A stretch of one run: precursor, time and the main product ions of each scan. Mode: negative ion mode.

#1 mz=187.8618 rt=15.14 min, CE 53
m/z: 61.9883 128.1361 140.0843 141.8696 159.8802 172.8495
relative abundance: 100 11 10 63 34 9

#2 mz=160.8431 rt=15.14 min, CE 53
m/z: 74.0124 87.9607 104.9876 160.8436
relative abundance: 21 21 22 100

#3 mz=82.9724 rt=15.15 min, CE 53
m/z: 66.9591 78.1065
relative abundance: 91 100

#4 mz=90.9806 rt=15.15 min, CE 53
m/z: 67.0624 71.6312 88.3916
relative abundance: 92 81 100

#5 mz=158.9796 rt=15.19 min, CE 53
m/z: 68.6104 72.1760 73.8200 102.9899 130.4592 130.9849
relative abundance: 7 7 7 100 8 52

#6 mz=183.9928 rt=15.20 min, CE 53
m/z: 54.0251 54.9431 68.9958 69.9992 91.9922 112.9878 113.9907 127.9932 154.8761 162.0234
relative abundance: 9 10 100 51 13 14 24 10 11 12

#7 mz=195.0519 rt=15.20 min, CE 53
m/z: 56.0848 75.0090 79.9578 80.0802 91.9909 96.9611 193.1114
relative abundance: 7 13 14 6 9 100 8

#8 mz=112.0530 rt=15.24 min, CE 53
m/z: 60.0820 68.0015 79.0234 88.8765 112.0532
relative abundance: 1 1 1 1 100

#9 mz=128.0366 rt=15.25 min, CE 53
m/z: 107.9593 112.3613 128.0369
relative abundance: 5 6 100

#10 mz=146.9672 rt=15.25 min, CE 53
m/z: 61.9883
relative abundance: 100

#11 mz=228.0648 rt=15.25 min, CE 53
m/z: 78.9594 91.9919 184.9215 202.9501
relative abundance: 100 9 5 5

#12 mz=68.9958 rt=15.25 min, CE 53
m/z: 64.2045
relative abundance: 100

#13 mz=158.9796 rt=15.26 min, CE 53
m/z: 61.9884 73.9570 78.0094 103.9906 131.9864
relative abundance: 66 32 37 100 62

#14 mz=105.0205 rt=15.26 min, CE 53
m/z: 52.1937 59.0138 78.2431 88.4185 105.0205
relative abundance: 20 100 23 21 32

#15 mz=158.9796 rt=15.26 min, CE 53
m/z: 65.7361 71.7042 80.6260 104.9876 132.9822 147.8699
relative abundance: 46 49 56 100 80 59

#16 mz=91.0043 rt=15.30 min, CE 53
m/z: 75.5764 77.8063
relative abundance: 100 90

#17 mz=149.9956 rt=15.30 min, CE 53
m/z: 52.9653 55.0513 91.9912 119.0493 149.9956
relative abundance: 68 63 83 76 100

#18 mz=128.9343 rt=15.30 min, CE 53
m/z: 78.9271 84.9438 110.2808 126.0604 126.7732
relative abundance: 24 100 22 24 22

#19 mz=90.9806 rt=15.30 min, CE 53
m/z: 50.5742 53.0332 55.4808 59.6676 62.4484 71.4983
relative abundance: 74 87 68 68 76 100

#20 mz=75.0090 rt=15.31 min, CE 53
m/z: 50.5396 75.0088
relative abundance: 11 100

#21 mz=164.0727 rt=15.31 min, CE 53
m/z: 99.9031 119.8621 147.0470
relative abundance: 60 68 100

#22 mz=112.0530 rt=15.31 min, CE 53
m/z: 68.9958
relative abundance: 100

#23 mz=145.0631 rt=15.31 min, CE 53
m/z: 58.8741 62.2657 65.4859 81.1854 91.9891 94.4070 121.9397 123.5201 126.5434 145.0630
relative abundance: 75 62 64 66 100 74 81 71 77 88

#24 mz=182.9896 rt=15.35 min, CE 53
m/z: 68.9958 112.9871
relative abundance: 100 25

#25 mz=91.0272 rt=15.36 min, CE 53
m/z: 73.8065 85.2325
relative abundance: 82 100

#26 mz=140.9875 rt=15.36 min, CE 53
m/z: 55.0477 74.9179 78.1094 91.9920
relative abundance: 44 37 42 100

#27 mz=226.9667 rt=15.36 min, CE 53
m/z: 54.0343 55.0653 55.0678 62.9051 67.9849 102.9902 108.9347
relative abundance: 49 58 55 58 48 100 53

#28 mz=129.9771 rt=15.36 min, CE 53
m/z: 61.9883 88.0410 91.9919 107.8928
relative abundance: 100 19 25 13

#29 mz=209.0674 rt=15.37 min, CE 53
m/z: 61.1692 68.9896 91.9907 171.2278 206.0300
relative abundance: 80 80 100 93 99

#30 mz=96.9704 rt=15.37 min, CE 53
m/z: 78.9595 79.9578
relative abundance: 63 100

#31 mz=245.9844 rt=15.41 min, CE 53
m/z: 61.9883
relative abundance: 100

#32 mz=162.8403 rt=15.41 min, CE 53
m/z: 61.9883 69.3478 86.5121 138.2644 162.8405
relative abundance: 15 10 12 12 100

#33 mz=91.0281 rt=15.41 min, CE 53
m/z: 54.5813 71.7264 74.2418 83.3549
relative abundance: 88 100 92 92

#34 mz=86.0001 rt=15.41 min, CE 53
m/z: 50.1085 53.3450 54.1780 60.1201 60.2689 61.8631 70.4893 77.9519 78.9954 83.7595 86.0004
relative abundance: 19 22 19 23 20 20 24 28 25 24 100

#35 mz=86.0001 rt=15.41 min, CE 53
m/z: 54.5823 63.0951
relative abundance: 88 100

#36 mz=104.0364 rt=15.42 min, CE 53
m/z: 68.0366 72.0093 74.0251 104.0364
relative abundance: 39 60 100 42

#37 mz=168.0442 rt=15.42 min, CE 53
m/z: 50.6966 58.5472 64.5628 78.9594 84.0776 85.2412 91.7333
relative abundance: 16 14 16 100 17 16 14

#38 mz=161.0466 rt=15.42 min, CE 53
m/z: 52.9801 81.0522 81.9406 104.9876 123.9024 123.9744 132.9828
relative abundance: 35 50 42 92 47 46 100

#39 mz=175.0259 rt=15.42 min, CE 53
m/z: 51.2220 72.0564 72.5622 76.2808 87.0092 89.3401 96.1875
relative abundance: 61 77 73 71 100 72 70

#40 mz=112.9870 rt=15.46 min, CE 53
m/z: 68.9959
relative abundance: 100

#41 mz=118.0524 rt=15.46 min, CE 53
m/z: 72.0093 74.0250 102.1195 118.0526
relative abundance: 38 100 23 26

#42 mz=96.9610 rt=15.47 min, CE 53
m/z: 78.9594 79.9578 96.9611
relative abundance: 26 43 100

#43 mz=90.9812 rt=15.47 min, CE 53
m/z: 52.6154 53.7034 53.9205 55.7919 76.0886 77.4941 81.3082
relative abundance: 81 72 81 76 90 100 84

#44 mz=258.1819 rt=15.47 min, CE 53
m/z: 83.0754 91.9925 94.0395 120.0228
relative abundance: 30 100 32 29

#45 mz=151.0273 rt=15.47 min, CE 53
m/z: 58.0028 58.0193 83.0971 91.0248 91.9921 104.1008 108.0216 129.0430
relative abundance: 70 82 90 81 100 96 95 91

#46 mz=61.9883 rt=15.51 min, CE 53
m/z: 61.9884
relative abundance: 100

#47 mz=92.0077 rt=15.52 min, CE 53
m/z: 64.0944 69.7087 76.8035 79.2606 87.4303 88.0577
relative abundance: 96 86 89 87 100 94

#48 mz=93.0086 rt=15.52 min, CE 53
m/z: 50.1347 65.0146 73.9613
relative abundance: 54 100 66

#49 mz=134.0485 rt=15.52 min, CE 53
m/z: 57.0280 91.9907 92.0264 107.0376 134.0488
relative abundance: 9 14 22 41 100

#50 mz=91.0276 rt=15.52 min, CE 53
m/z: 63.2061 64.8878 69.9364
relative abundance: 100 83 96

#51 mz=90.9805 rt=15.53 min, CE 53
m/z: 51.5480 54.4988 61.2052 68.8808 70.8521 86.7094
relative abundance: 74 77 80 80 76 100

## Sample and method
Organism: Mus musculus
Acquired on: Thermo Q Exactive Orbitrap
Treatment: vehicle (saline)
Time: 4 h after injection
Material: duodenum intestinal content
Sample: chromatography: HILIC; Merck SeQuant ZIC-HILIC (150 x 2.1 mm, 5 µm); treatment group: Vehicle
Data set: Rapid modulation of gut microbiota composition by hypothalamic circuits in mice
